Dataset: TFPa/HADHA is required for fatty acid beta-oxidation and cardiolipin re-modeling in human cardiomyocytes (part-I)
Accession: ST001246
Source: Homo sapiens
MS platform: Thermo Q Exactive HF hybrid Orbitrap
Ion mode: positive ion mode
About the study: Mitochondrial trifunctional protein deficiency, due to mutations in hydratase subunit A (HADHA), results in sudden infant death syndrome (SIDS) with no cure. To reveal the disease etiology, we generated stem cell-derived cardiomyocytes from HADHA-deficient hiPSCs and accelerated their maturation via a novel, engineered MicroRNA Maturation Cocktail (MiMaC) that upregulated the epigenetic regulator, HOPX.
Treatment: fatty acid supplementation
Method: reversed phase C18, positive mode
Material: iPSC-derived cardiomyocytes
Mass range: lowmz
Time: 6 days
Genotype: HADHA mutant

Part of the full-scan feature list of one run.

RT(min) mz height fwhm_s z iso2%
1.48 374.3009 3.1e5 3 - -
1.48 153.0909 2.8e5 3 - -
1.48 417.3682 2.6e5 2 - -
1.48 135.0803 1.7e5 3 - -
1.49 214.1086 1.8e5 19 - -
1.49 444.3680 1.7e6 3 1 5
1.49 544.3370 2.0e5 2 - -
1.52 135.0837 1.8e5 8 - -
1.53 360.2531 4.8e5 3 1 -
1.53 214.0738 3.2e5 21 - -
1.53 196.1610 1.9e5 26 - -
1.53 304.2482 1.7e5 3 - -
1.54 532.3371 2.5e5 3 1 -
1.54 480.3086 2.5e5 3 1 -
1.54 480.3444 3.5e5 3 1 -
1.55 370.2950 2.0e5 3 - -
1.57 330.2425 5.4e5 3 1 -
1.58 270.3152 3.1e5 2 1 -
1.59 375.3214 2.1e6 3 1 -
1.59 172.1331 7.8e5 3 - -
1.59 352.2457 5.1e5 3 1 -
1.59 188.1279 3.7e5 2 - -
1.59 170.1175 2.8e5 3 - -
1.59 198.1766 2.6e5 30 - -
1.59 374.3010 2.1e5 3 - -
1.59 164.9299 1.9e5 26 - -
1.60 438.2975 4.7e5 3 1 -
1.60 482.3602 2.9e5 3 1 -
1.60 304.2997 2.4e5 3 1 -
1.63 196.1588 1.7e5 14 - -
1.63 477.3767 1.7e5 2 - -
1.64 476.3731 3.0e5 3 - -
1.65 254.2478 1.9e5 3 - -
1.65 470.3837 1.7e5 5 1 -
1.66 278.2477 4.4e5 10 - -
1.67 450.3573 6.4e5 3 1 -
1.67 326.3778 3.2e5 2 - -
1.68 590.2955 5.7e5 3 1 36
1.69 127.5861 5.9e5 3 - -
1.69 127.5892 4.0e5 3 - -
1.69 600.3245 2.5e5 3 1 -
1.69 323.3053 2.5e5 9 - -
1.69 594.3072 2.1e5 3 1 -
1.69 648.2543 1.9e5 4 - -
1.70 346.2392 2.4e5 4 - -
1.71 331.2167 1.8e5 2 - -
1.72 395.3994 1.7e6 3 1 -
1.73 125.1073 1.8e5 5 - -
1.74 129.1022 4.6e5 26 - -
1.74 378.3238 2.0e5 3 2 -
1.75 508.3760 1.7e5 3 1 -
1.75 135.0837 1.7e5 2 - -
1.75 464.3135 4.0e5 4 1 -
1.79 414.3575 1.8e5 2 - -
1.80 278.8932 2.5e5 44 - -
1.83 214.1051 2.8e5 16 - -
1.83 135.0837 2.0e5 8 - -
1.84 452.3731 6.8e5 3 1 -
1.86 581.5009 2.3e5 3 1 -
1.86 198.1766 2.3e5 22 - -
1.86 196.1601 1.9e5 20 - -
1.86 381.3836 1.9e5 4 - -
1.86 182.1540 1.8e5 3 - -
1.87 245.2262 1.4e6 3 1 -
1.87 297.2898 1.1e6 3 1 -
1.87 324.3007 6.0e5 4 1 -
1.87 129.1021 4.7e5 8 - -
1.87 224.2006 4.1e5 4 - -
1.87 364.2158 3.8e5 3 - -
1.87 210.1851 3.4e5 3 - -
1.87 156.1382 3.2e5 3 - -
1.87 170.1538 3.0e5 3 - -
1.87 367.3680 2.7e5 3 - -
1.87 142.1226 2.1e5 3 - -
1.87 432.2030 2.1e5 3 - -
1.87 238.2164 1.6e5 2 - -
1.87 340.2954 1.6e5 4 - -
1.88 184.1696 3.6e5 3 - -
1.89 318.2191 5.5e5 4 - -
1.89 124.0869 3.9e5 17 - -
1.90 421.4148 4.2e5 2 1 -
1.90 524.3709 4.2e5 3 1 -
1.93 401.2660 1.1e6 3 1 -
1.95 463.1302 7.2e5 3 1 25
1.95 480.1569 6.2e5 3 1 30
1.95 508.1883 5.0e5 3 1 27
1.95 485.1125 2.7e5 3 1 12
1.95 371.1008 2.3e5 3 1 -
1.95 297.0823 2.0e5 3 - -
1.95 223.0639 1.8e5 3 - -
1.95 445.1196 1.7e5 2 1 21
1.96 214.1052 3.1e5 24 - -
1.98 559.5198 1.9e5 3 1 -
1.99 377.2657 1.7e5 3 - -
2.00 426.3574 8.3e5 3 1 -
2.02 259.1473 4.0e5 21 - -
2.02 401.2660 2.6e5 3 1 -
2.02 309.3263 1.9e5 2 - -
2.05 360.3622 2.5e5 3 1 -
2.05 194.1175 4.4e5 58 - -
2.05 300.2896 1.9e5 3 1 -
2.06 196.1590 1.7e5 33 - -
2.07 200.0736 3.0e5 107 - -
2.08 546.3531 5.0e5 3 1 -
2.08 282.2790 2.2e5 3 1 -
2.09 156.1131 7.9e5 27 - -
2.12 478.3890 3.6e5 3 1 -
2.13 482.3240 6.7e5 3 1 -
2.15 226.9512 2.5e5 43 - -
2.16 156.1131 7.8e5 13 - -
2.16 124.0870 3.7e5 9 - -
2.16 317.1147 1.8e5 21 - -
2.18 214.0799 7.8e5 12 - -
2.19 314.3416 2.1e5 2 - -
2.20 135.0837 2.2e5 20 - -
2.21 526.4313 2.7e5 3 1 -
2.24 482.4050 4.9e5 3 1 -
2.24 164.9204 2.1e5 44 - -
2.24 438.3787 8.2e5 3 1 -
2.24 533.5016 3.2e5 3 1 -
2.25 410.2622 1.2e6 3 1 -
2.25 394.3526 9.5e5 3 1 -
2.25 387.2793 9.0e5 3 1 -
2.25 301.3211 3.8e5 4 - -
2.25 377.3260 1.7e5 3 - -
2.26 350.3264 6.9e5 3 1 -
2.26 297.2899 6.7e5 2 1 -
2.26 316.2959 2.0e5 4 - -
2.26 333.2997 1.9e5 3 - -
2.26 306.3003 1.9e5 2 - -
2.26 435.3942 1.7e5 3 - -
2.27 312.3625 1.7e5 3 - -
2.30 135.0837 1.9e5 5 - -
2.31 214.0739 3.0e5 24 - -
2.31 214.1017 8.3e5 24 - -
2.31 187.0614 4.5e5 107 - -
2.31 214.1087 2.0e5 3 - -
2.32 424.2632 9.8e5 3 1 6
2.32 454.3889 8.8e5 3 1 5
2.32 452.2945 4.1e5 3 - -
2.33 366.2637 6.0e5 44 - -
2.33 453.2979 2.2e5 3 - -
2.34 196.1611 1.6e5 10 - -
2.36 286.2289 8.3e5 3 1 -
2.36 269.2262 7.1e5 3 1 -
2.36 317.1148 1.8e5 8 - -
2.36 367.2671 1.7e5 29 - -
2.37 380.2792 2.8e5 28 1 -
2.37 196.1802 1.9e5 31 - -
2.37 430.3890 1.7e5 3 - -
2.38 198.1766 2.3e5 13 - -
2.39 353.2660 2.7e5 3 1 -
2.39 228.1047 1.9e5 106 - -
2.41 214.0704 1.6e5 6 - -
2.41 214.0990 5.3e5 7 - -
2.41 216.0942 5.2e5 58 1 -
2.42 342.3112 2.9e5 2 - -
2.43 131.1623 8.0e5 6 - -
2.43 466.3289 6.6e5 3 - -
2.43 434.2187 3.5e5 5 - -
2.43 502.2061 2.5e5 4 - -
2.43 488.3103 1.7e5 3 - -
2.44 156.1131 7.9e5 18 - -
2.44 366.2316 5.1e5 5 - -
2.44 728.6182 3.3e5 3 - -
2.44 142.1225 2.0e5 3 - -
2.45 585.5326 1.6e6 4 1 -
2.45 129.1022 5.3e5 32 - -
2.45 495.3602 4.9e5 4 - -
2.45 140.8848 1.8e6 3 - -
2.45 247.2420 1.5e6 3 1 -
2.45 140.8884 1.1e6 3 - -
2.45 141.1356 7.4e5 3 - -
2.45 283.2634 7.2e5 5 - -
2.45 226.2164 5.8e5 4 - -
2.45 288.2869 5.2e5 4 - -
2.45 212.2008 4.8e5 2 - -
2.45 141.1392 4.6e5 3 - -
2.45 240.2319 4.0e5 2 - -
2.45 184.1696 3.8e5 3 - -
2.45 647.5025 3.7e5 3 1 -
2.45 280.9787 3.2e5 3 - -
2.45 283.5881 3.2e5 4 - -
2.45 170.1538 2.7e5 2 - -
2.46 299.3054 1.7e6 3 1 -
2.46 408.2929 7.6e5 3 - -
2.46 326.3164 6.7e5 4 - -
2.48 424.1899 2.3e5 5 - -
2.48 174.1276 1.9e5 2 - -
2.48 328.3404 1.0e6 6 - -
2.48 403.2814 4.7e5 3 - -
2.48 342.3113 3.8e5 2 - -
2.48 320.2346 3.5e5 6 - -
2.49 135.0837 2.7e5 15 - -
2.49 280.2635 2.2e5 19 - -
2.53 214.0704 1.6e5 8 - -
2.54 423.4306 1.0e6 3 1 -
2.54 353.2660 4.8e5 3 1 -
2.54 124.0870 3.8e5 51 - -
2.57 429.2973 1.8e5 3 - -
